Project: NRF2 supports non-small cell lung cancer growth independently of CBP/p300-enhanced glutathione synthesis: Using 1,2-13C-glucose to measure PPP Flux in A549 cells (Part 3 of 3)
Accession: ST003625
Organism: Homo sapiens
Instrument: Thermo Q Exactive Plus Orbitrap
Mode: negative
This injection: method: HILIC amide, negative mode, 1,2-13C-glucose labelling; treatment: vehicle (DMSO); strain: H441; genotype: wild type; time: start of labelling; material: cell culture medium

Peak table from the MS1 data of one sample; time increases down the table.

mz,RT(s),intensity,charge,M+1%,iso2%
249.100,202,2.0e5,-,-,-
217.106,202,8.5e4,-,-,-
141.070,202,1.1e5,-,-,-
116.968,202,7.2e4,-,-,-
195.905,203,4.5e5,-,-,-
273.883,203,1.5e5,-,-,-
187.097,203,5.5e5,1,12,-
187.009,203,1.3e5,-,-,-
135.970,203,6.3e5,-,-,-
314.930,203,2.2e5,-,-,-
125.899,203,1.9e5,-,-,-
350.861,203,1.1e5,-,-,-
181.047,203,9.7e4,-,-,-
121.040,204,8.0e5,1,7,-
313.931,204,7.9e5,-,-,-
148.043,204,2.5e5,-,-,-
135.944,204,1.7e5,-,-,-
292.946,204,1.4e5,-,-,-
408.569,204,8.2e4,-,-,-
433.068,204,3.5e5,1,29,-
391.908,204,1.4e5,-,-,-
355.978,204,1.2e5,-,-,-
148.906,204,9.4e4,-,-,-
116.034,204,9.2e4,-,-,-
91.029,204,4.4e5,-,-,-
140.962,204,1.4e5,-,-,-
99.924,204,1.1e5,-,-,-
408.067,204,1.0e5,-,-,-
267.030,204,9.0e4,-,-,-
311.020,205,6.0e5,1,23,-
125.899,205,2.4e5,-,-,-
146.907,205,2.3e5,-,-,-
256.961,205,1.1e5,-,-,-
295.920,205,9.3e4,-,-,-
234.921,205,7.9e4,-,-,-
116.933,206,2.7e5,-,-,-
116.971,206,8.5e4,-,-,-
216.531,206,8.9e4,-,-,-
130.991,206,3.3e5,-,-,-
432.084,206,1.7e5,-,-,-
456.996,206,1.2e5,-,-,-
315.928,206,1.0e5,-,-,-
147.962,206,8.4e4,-,-,-
130.086,207,7.8e5,-,-,-
236.953,207,6.0e5,-,-,-
272.883,207,5.4e5,-,-,-
124.006,207,5.2e5,-,-,-
249.102,207,2.0e5,-,-,-
141.070,207,1.6e5,-,-,-
217.107,207,9.1e4,-,-,-
269.212,207,8.2e4,-,-,-
251.074,207,7.7e4,-,-,-
216.030,207,2.6e5,-,-,-
148.969,207,1.3e5,-,-,-
279.000,207,8.7e4,-,-,-
130.086,207,6.3e5,-,-,-
184.009,207,2.0e5,-,-,-
116.971,207,7.2e4,-,-,-
158.938,208,1.3e6,-,-,-
141.071,208,1.4e5,-,-,-
60.031,208,1.4e5,-,-,-
116.933,208,2.6e5,-,-,-
217.013,208,8.4e4,-,-,-
134.046,208,3.5e5,-,-,-
248.846,209,2.1e5,-,-,-
284.990,209,1.8e5,-,-,-
61.001,209,7.8e4,-,-,-
115.030,209,1.4e6,-,-,-
61.019,209,2.9e5,-,-,-
347.043,209,2.3e5,-,-,-
125.899,209,2.4e5,-,-,-
216.994,209,1.1e5,-,-,-
217.011,210,1.6e5,-,-,-
395.049,210,9.8e4,-,-,-
95.979,210,9.3e4,-,-,-
359.015,210,8.3e4,-,-,-
346.552,210,8.0e4,-,-,-
217.030,210,2.7e5,-,-,-
219.043,210,1.1e5,-,-,-
221.040,210,7.6e4,-,-,-
167.877,210,4.6e5,-,-,-
111.019,210,1.3e5,-,-,-
250.099,210,9.7e4,-,-,-
339.327,210,7.4e4,-,-,-
373.083,210,7.4e4,-,-,-
201.025,211,1.4e6,-,-,-
116.070,211,1.3e6,1,6,-
91.030,211,1.2e6,-,-,-
125.899,211,2.6e5,-,-,-
217.105,211,1.0e5,-,-,-
142.040,211,8.1e4,-,-,-
217.141,211,7.7e4,-,-,-
245.062,211,7.1e5,-,-,-
62.984,211,1.3e5,-,-,-
271.094,211,1.0e5,-,-,-
199.987,211,7.9e4,-,-,-
257.079,211,7.5e4,-,-,-
141.054,211,7.3e4,-,-,-
103.030,211,5.4e5,-,-,-
181.070,211,3.5e5,-,-,-
219.044,211,9.0e4,-,-,-
314.980,211,8.0e4,-,-,-
128.009,211,7.5e4,-,-,-
347.545,212,9.0e4,-,-,-
198.074,212,7.6e4,-,-,-
242.087,212,1.5e5,-,-,-
180.059,212,9.1e4,-,-,-
128.034,212,2.4e5,-,-,-
219.007,212,2.2e5,-,-,-
117.048,212,1.0e5,-,-,-
152.046,212,9.8e4,-,-,-
243.055,212,8.2e4,-,-,-
116.971,212,7.6e4,-,-,-
215.032,212,8.5e5,1,11,33
374.992,212,3.4e5,-,-,-
280.988,212,2.6e5,-,-,-
125.899,212,2.3e5,-,-,-
239.077,212,1.5e5,-,-,-
124.990,212,1.2e5,-,-,-
298.142,212,1.1e5,-,-,-
169.086,212,7.6e4,-,-,-
73.019,213,9.2e5,-,-,-
133.041,213,4.1e5,-,-,-
220.995,213,3.6e5,-,-,-
246.062,213,2.9e5,-,-,-
161.045,213,2.0e5,-,-,-
151.051,213,2.0e5,-,-,-
127.030,213,1.8e5,-,-,-
222.134,213,1.1e5,-,-,-
149.045,213,7.8e4,-,-,-
87.007,213,3.5e5,-,-,-
113.023,213,2.6e5,-,-,-
105.018,213,1.8e5,-,-,-
72.016,213,1.1e5,-,-,-
145.041,213,1.2e6,1,6,-
101.023,213,1.1e6,1,13,-
242.051,213,1.0e6,-,-,-
71.013,213,1.0e6,1,8,-
179.055,213,8.5e5,-,-,-
123.901,213,7.2e5,-,-,-
114.055,213,7.1e5,-,-,-
371.119,213,4.4e5,-,-,-
224.068,213,3.6e5,-,-,-
227.068,213,3.2e5,-,-,-
75.007,213,3.0e5,-,-,-
114.027,213,2.4e5,-,-,-
132.037,213,2.1e5,-,-,-
97.019,213,2.1e5,-,-,-
86.032,213,2.1e5,-,-,-
150.048,213,2.0e5,-,-,-
255.063,213,1.3e5,-,-,-
167.082,213,1.3e5,-,-,-
141.072,213,1.3e5,-,-,-
370.123,213,1.1e5,-,-,-
169.874,213,1.1e5,-,-,-
354.086,213,1.0e5,-,-,-
83.013,213,7.4e4,-,-,-
179.037,213,1.2e6,-,-,-
103.030,213,6.8e5,-,-,-
246.121,213,2.4e5,-,-,-
220.039,213,2.2e5,-,-,-
63.991,213,2.2e5,-,-,-
143.034,213,1.6e5,-,-,-
117.048,213,1.5e5,-,-,-
116.042,213,1.3e5,-,-,-
221.070,213,1.1e5,-,-,-
322.036,213,7.9e4,-,-,-
186.099,214,8.5e5,1,9,-
72.992,214,2.1e5,-,-,-
87.035,214,1.9e5,-,-,-
248.089,214,1.5e5,-,-,-
93.048,214,1.2e5,-,-,-
263.985,214,9.2e4,-,-,-
195.041,214,7.7e4,-,-,-
249.095,214,1.3e6,-,-,-
124.065,214,3.1e5,-,-,-
240.100,214,2.0e5,-,-,-
185.093,214,1.5e5,-,-,-
92.042,214,1.0e5,-,-,-
74.031,214,7.4e4,-,-,-
222.076,214,1.1e6,1,7,30
223.073,214,2.0e5,-,-,-
116.933,215,3.0e5,-,-,-
125.899,215,2.4e5,-,-,-
203.022,215,2.4e5,-,-,-
82.029,215,2.1e5,-,-,-
127.896,215,1.3e5,-,-,-
122.023,215,9.7e4,-,-,-
110.024,215,9.4e4,-,-,-
141.069,215,2.4e5,-,-,-
300.010,215,1.4e5,-,-,-
366.993,215,1.0e5,-,-,-
103.955,215,9.4e4,-,-,-
76.969,215,9.0e4,-,-,-
141.010,215,2.7e5,-,-,-
105.988,215,8.0e4,-,-,-
404.078,216,3.3e5,1,28,-
140.961,216,2.7e5,-,-,-
128.003,216,1.1e5,-,-,-
288.909,216,8.8e4,-,-,-
